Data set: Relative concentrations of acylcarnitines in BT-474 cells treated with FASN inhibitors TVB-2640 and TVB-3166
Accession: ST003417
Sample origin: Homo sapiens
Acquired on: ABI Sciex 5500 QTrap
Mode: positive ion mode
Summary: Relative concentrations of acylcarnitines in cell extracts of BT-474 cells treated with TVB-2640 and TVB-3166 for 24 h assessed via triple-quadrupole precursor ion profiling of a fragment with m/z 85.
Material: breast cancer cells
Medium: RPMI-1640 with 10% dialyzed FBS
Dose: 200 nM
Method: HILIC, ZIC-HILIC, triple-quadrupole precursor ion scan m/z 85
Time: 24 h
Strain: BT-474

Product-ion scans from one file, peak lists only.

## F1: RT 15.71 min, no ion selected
m/z, intensity
190.7, 4
191.2, 8
208.9, 6
209.2, 4
212.9, 4
234.5, 11
234.7, 100
235.0, 31
274.7, 13
275.0, 22
318.8, 18
340.6, 13
340.9, 18
358.8, 4
380.6, 4
380.9, 8

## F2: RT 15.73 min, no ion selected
m/z, intensity
186.9, 26
187.1, 6
190.9, 13
191.2, 21
198.3, 6
203.3, 6
208.6, 6
209.0, 32
228.6, 6
234.9, 100
236.3, 6
274.8, 40
275.1, 36
301.7, 6
308.9, 9
319.0, 11
319.2, 11
340.7, 28
341.0, 36
359.0, 11
380.6, 13
380.9, 21

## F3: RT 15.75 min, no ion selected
m/z, intensity
185.2, 6
190.9, 13
191.2, 21
208.9, 11
209.0, 23
209.3, 11
212.9, 68
213.1, 15
234.5, 26
234.9, 100
235.2, 66
274.6, 30
274.9, 36
275.3, 21
296.6, 11
297.0, 9
297.2, 11
341.0, 15
341.6, 9
359.2, 9
380.7, 9
380.9, 11

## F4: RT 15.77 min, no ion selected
m/z, intensity
190.6, 8
190.9, 14
191.1, 14
199.9, 6
202.0, 6
203.2, 6
208.8, 8
209.1, 14
212.7, 8
213.4, 6
218.9, 6
235.0, 100
236.7, 6
253.1, 8
273.7, 6
274.7, 22
275.0, 34
296.9, 10
332.5, 8
340.7, 10
341.0, 40
380.8, 8

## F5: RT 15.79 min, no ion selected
m/z, intensity
186.5, 21
187.0, 16
187.2, 21
190.5, 21
190.7, 47
190.9, 58
191.2, 79
202.8, 16
234.7, 79
235.0, 100
235.3, 42
235.5, 16
236.0, 16
252.9, 26
274.8, 53
274.9, 58
296.8, 21
318.6, 74
334.8, 21
340.8, 32
341.1, 21
380.8, 32

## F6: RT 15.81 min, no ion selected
m/z, intensity
190.7, 17
190.9, 58
196.7, 17
202.8, 17
203.0, 25
203.2, 17
208.8, 58
213.2, 17
219.3, 17
220.4, 17
227.2, 17
232.0, 25
234.5, 33
234.9, 83
235.1, 100
252.9, 33
255.2, 25
274.6, 42
275.0, 50
276.1, 25
297.0, 25
340.8, 50

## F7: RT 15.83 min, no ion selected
m/z, intensity
185.3, 33
188.0, 33
190.4, 33
190.8, 33
191.1, 100
191.4, 33
203.2, 33
206.9, 33
208.2, 50
214.1, 33
216.2, 33
226.6, 67
274.7, 50
275.2, 50
275.4, 67
319.1, 50
339.5, 50
340.7, 50
359.1, 50
408.1, 50
410.1, 50
413.7, 50

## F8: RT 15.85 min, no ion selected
m/z, intensity
187.2, 33
191.0, 67
191.2, 56
200.1, 33
202.8, 33
203.1, 67
203.4, 44
208.2, 22
210.9, 22
213.0, 22
218.0, 22
218.9, 22
219.3, 100
232.3, 33
234.8, 33
235.0, 44
235.3, 33
253.3, 33
273.4, 44
274.6, 33
296.4, 33
348.3, 33

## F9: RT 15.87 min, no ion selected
m/z, intensity
190.7, 33
194.9, 67
203.0, 100
207.7, 100
208.2, 100
209.2, 67
210.8, 100
211.0, 67
213.0, 67
218.9, 67
219.1, 67
220.2, 100
224.9, 67
227.8, 67
229.0, 100
236.9, 67
271.2, 100
272.3, 100
274.9, 67
296.1, 67
398.6, 67
429.1, 67

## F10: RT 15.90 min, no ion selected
m/z, intensity
186.1, 50
189.8, 25
195.7, 50
197.3, 50
205.0, 25
212.0, 25
213.0, 50
213.5, 25
214.3, 50
217.1, 75
227.3, 100
234.8, 50
235.0, 50
235.2, 50
242.6, 50
243.0, 75
252.0, 100
255.3, 50
334.2, 50
341.4, 50
394.4, 75
424.0, 50

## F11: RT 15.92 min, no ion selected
m/z, intensity
185.8, 25
187.0, 25
187.6, 50
188.2, 25
189.5, 50
196.9, 25
198.4, 50
202.2, 25
208.1, 50
211.2, 100
217.1, 50
218.9, 25
219.4, 25
221.2, 25
225.9, 50
228.0, 50
249.5, 50
258.3, 50
281.2, 50
296.2, 75
413.2, 50
420.4, 75

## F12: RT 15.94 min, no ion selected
m/z, intensity
189.9, 33
189.9, 67
203.3, 67
205.0, 100
208.1, 33
208.3, 33
209.3, 67
210.8, 67
211.5, 67
216.5, 33
219.5, 67
227.4, 33
228.5, 33
229.2, 67
239.3, 67
250.7, 33
255.4, 100
256.5, 67
285.2, 33
296.3, 67
306.1, 33
328.6, 67
